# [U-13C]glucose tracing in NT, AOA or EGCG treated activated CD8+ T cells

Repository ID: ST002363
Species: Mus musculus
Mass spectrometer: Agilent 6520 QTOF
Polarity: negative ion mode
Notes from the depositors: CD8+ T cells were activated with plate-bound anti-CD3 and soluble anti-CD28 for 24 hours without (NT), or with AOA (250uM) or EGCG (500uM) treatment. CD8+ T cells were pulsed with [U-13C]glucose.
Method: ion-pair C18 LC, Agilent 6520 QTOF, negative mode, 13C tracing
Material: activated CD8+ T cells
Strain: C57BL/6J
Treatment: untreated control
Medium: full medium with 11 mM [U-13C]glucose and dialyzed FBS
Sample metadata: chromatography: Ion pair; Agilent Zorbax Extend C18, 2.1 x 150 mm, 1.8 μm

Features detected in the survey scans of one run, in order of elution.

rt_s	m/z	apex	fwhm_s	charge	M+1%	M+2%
241	363.004	1.3e3	3	-	-	-
241	299.004	1.3e3	1	-	-	-
241	207.011	1.5e3	3	-	-	-
242	291.016	1.3e3	3	-	-	-
242	236.990	3.5e3	8	-	-	-
242	176.999	3.4e3	6	-	-	-
242	302.994	1.7e3	3	-	-	-
243	334.996	1.6e3	5	-	-	-
243	281.026	1.4e3	3	-	-	-
243	385.003	1.3e3	3	1	37	-
243	156.991	1.4e3	5	-	-	-
245	279.034	1.8e3	7	-	-	-
246	278.033	2.4e3	10	-	-	-
247	179.072	1.5e3	2	-	-	-
247	982.998	1.4e3	6	-	-	-
248	110.975	1.3e3	4	-	-	-
248	171.012	2.7e3	1	-	-	-
248	112.012	3.0e3	2	-	-	-
248	86.032	2.2e3	2	-	-	-
248	114.016	2.0e3	2	-	-	-
248	279.034	1.4e3	1	-	-	-
248	179.030	3.9e3	2	-	-	-
248	129.019	3.7e3	2	-	-	-
248	131.026	3.4e3	3	-	-	-
249	220.989	1.4e3	2	-	-	-
249	467.004	1.3e3	13	1	31	72
249	128.032	1.6e3	3	-	-	-
249	209.005	1.3e3	6	-	-	-
250	277.027	4.5e3	4	-	-	-
250	302.996	1.6e3	9	-	-	-
250	275.022	4.4e3	14	-	-	-
250	334.998	2.0e3	4	-	-	-
250	116.007	1.9e3	15	-	-	-
250	285.000	1.7e3	10	-	-	-
250	276.027	2.0e3	3	-	-	-
250	417.003	1.8e3	8	-	-	-
250	434.998	1.7e3	11	-	-	-
250	349.003	1.3e3	5	-	-	-
250	279.030	1.9e3	3	-	-	-
250	194.993	1.7e3	6	-	-	-
250	71.013	1.7e3	5	-	-	-
251	118.014	2.9e3	18	-	-	-
251	499.009	1.3e3	17	-	-	-
251	291.007	1.4e3	5	-	-	-
251	175.023	4.2e3	2	-	-	-
251	353.042	2.7e3	1	-	-	-
251	128.022	2.2e3	1	-	-	-
251	373.006	1.3e3	1	-	-	-
251	144.995	3.0e3	7	-	-	-
251	457.236	2.5e3	5	1	24	-
251	259.001	1.5e3	14	-	-	-
251	268.999	1.3e3	18	-	-	-
252	154.968	2.8e3	2	-	-	-
252	317.003	1.7e3	7	-	-	-
252	132.922	2.1e3	18	-	-	-
252	287.141	2.1e3	7	-	-	-
252	435.251	1.8e3	6	1	29	-
252	115.920	2.4e3	17	-	-	-
252	279.023	1.3e3	2	-	-	-
253	144.923	4.0e3	19	-	-	-
253	176.045	1.3e3	2	-	-	-
253	384.999	1.8e3	10	-	-	-
254	334.994	1.8e3	1	-	-	-
254	280.134	1.8e3	6	2	31	-
254	272.120	1.9e3	7	2	32	-
254	241.003	1.5e3	7	-	-	-
254	482.292	2.5e3	2	1	36	-
255	221.076	1.5e3	3	-	-	-
255	449.149	4.5e3	2	1	26	-
255	236.989	4.3e3	12	-	-	-
255	144.999	2.3e3	1	-	-	-
255	334.997	1.4e3	3	-	-	-
256	274.127	3.8e3	7	2	20	-
256	317.008	1.3e3	6	-	-	-
256	335.001	1.4e3	7	-	-	-
256	547.263	1.3e3	7	-	-	-
256	287.144	1.4e3	3	-	-	-
257	379.143	1.5e3	2	-	-	-
257	266.120	1.4e3	5	-	-	-
257	200.988	2.0e3	2	-	-	-
257	556.291	1.6e3	4	-	-	-
258	144.995	2.3e3	30	-	-	-
258	157.024	2.2e3	4	-	-	-
258	557.297	1.6e3	5	-	-	-
258	191.054	3.1e3	12	-	-	-
258	291.006	1.4e3	7	-	-	-
258	252.996	2.5e3	11	-	-	-
258	555.284	1.9e3	5	-	-	-
258	352.993	1.7e3	1	-	-	-
258	531.284	2.6e3	4	-	-	-
258	532.288	1.8e3	5	1	33	-
259	238.996	2.4e3	13	-	-	-
259	209.004	1.4e3	19	-	-	-
259	528.273	3.5e3	4	1	42	21
259	161.010	1.6e3	6	-	-	-
259	128.032	2.0e3	4	-	-	-
260	259.110	2.5e3	5	-	-	-
260	270.991	1.5e3	8	-	-	-
260	302.997	1.3e3	15	-	-	-
261	161.015	1.3e3	2	-	-	-
261	177.001	1.4e3	8	-	-	-
261	194.994	1.4e3	7	-	-	-
261	163.059	1.3e3	10	-	-	-
262	185.012	2.7e3	2	-	-	-
262	353.043	1.3e3	9	-	-	-
262	96.964	1.3e3	24	-	-	-
262	352.993	1.5e3	3	-	-	-
264	226.989	2.8e3	7	-	-	-
265	465.145	2.0e3	7	1	28	-
266	78.919	2.4e3	5	-	-	-
266	100.955	2.5e3	3	-	-	-
266	389.669	3.0e3	4	-	-	-
266	285.707	2.5e3	3	-	-	-
267	287.705	2.3e3	3	-	-	-
267	298.683	1.8e3	3	-	-	-
267	262.915	1.7e3	3	-	-	-
267	393.665	1.3e3	3	-	-	-
267	283.710	1.3e3	3	-	-	-
267	333.653	3.9e3	3	-	-	-
267	292.690	2.7e3	3	-	-	-
267	80.916	2.2e3	5	-	-	-
267	559.308	1.3e3	2	1	59	-
267	371.609	4.4e3	3	-	-	-
267	379.601	2.8e3	3	-	-	-
267	391.666	2.6e3	4	-	-	-
267	327.660	2.5e3	3	-	-	-
267	555.283	2.4e3	2	-	-	-
267	556.291	2.1e3	2	-	-	-
267	557.301	2.1e3	2	-	-	-
267	264.913	1.8e3	3	-	-	-
267	329.027	1.5e3	2	-	-	-
267	250.738	1.5e3	4	-	-	-
267	1001.926	1.4e3	5	-	-	-
267	552.277	1.5e3	2	-	-	-
267	558.305	1.4e3	2	-	-	-
267	222.764	1.3e3	6	-	-	-
268	532.289	2.2e3	2	1	31	-
268	531.284	3.2e3	2	-	-	-
270	228.995	2.3e3	13	-	-	-
270	236.990	2.0e3	3	-	-	-
271	524.335	1.3e3	4	-	-	-
271	270.989	1.6e3	11	-	-	-
272	172.994	3.8e3	2	-	-	-
272	464.314	1.5e3	5	-	-	-
273	187.068	1.7e3	3	-	-	-
273	612.333	3.2e3	4	1	34	-
274	614.346	2.6e3	4	-	-	-
274	588.330	4.3e3	4	1	35	-
274	590.346	2.0e3	4	1	42	-
275	571.371	1.6e3	4	1	32	26
275	177.039	3.9e3	11	-	-	-
275	503.289	1.6e3	4	1	38	-
275	187.071	2.2e3	7	-	-	-
275	194.992	1.3e3	9	-	-	-
275	175.062	3.1e3	5	-	-	-
276	436.283	3.1e3	3	1	23	-
276	439.293	1.9e3	3	-	-	-
276	189.078	4.4e3	6	1	13	-
276	554.356	3.4e3	2	-	-	-
276	173.055	1.9e3	5	-	-	-
277	305.013	2.6e3	11	-	-	-
277	553.371	3.2e3	2	-	-	-
277	552.364	2.3e3	4	-	-	-
277	557.383	2.2e3	3	-	-	-
277	551.366	2.0e3	4	-	-	-
278	554.370	2.2e3	2	-	-	-
278	550.366	1.4e3	3	-	-	-
278	555.377	3.0e3	4	1	44	-
279	538.315	3.3e3	4	1	29	-
279	612.329	2.9e3	2	1	32	-
279	614.344	2.5e3	2	1	41	28
279	526.324	2.1e3	3	-	-	-
279	194.992	1.4e3	5	-	-	-
280	163.060	2.4e3	9	-	-	-
280	305.021	1.4e3	2	-	-	-
280	483.318	1.4e3	3	-	-	-
280	117.013	1.4e3	7	-	-	-
280	588.331	4.5e3	2	1	33	-
280	481.307	3.0e3	4	1	34	-
280	114.998	2.0e3	25	-	-	-
280	590.346	1.8e3	2	1	50	-
280	571.372	1.3e3	2	1	31	26
281	478.293	3.5e3	3	1	27	-
281	220.092	3.3e3	5	-	-	-
281	512.300	1.6e3	3	1	33	-
282	439.290	1.6e3	2	-	-	-
282	503.289	1.4e3	4	-	-	-
282	175.024	2.8e3	5	-	-	-
282	436.282	2.5e3	2	1	23	-
282	564.329	2.4e3	2	1	34	-
283	553.373	3.1e3	2	-	-	-
283	273.052	1.8e3	2	-	-	-
283	530.301	1.4e3	3	1	36	-
283	452.277	3.2e3	3	-	-	-
283	552.364	2.2e3	2	-	-	-
283	557.386	2.1e3	2	1	30	-
283	551.365	1.9e3	2	-	-	-
283	555.378	3.1e3	2	-	-	-
283	455.287	2.5e3	3	1	39	12
284	538.314	3.3e3	2	1	31	-
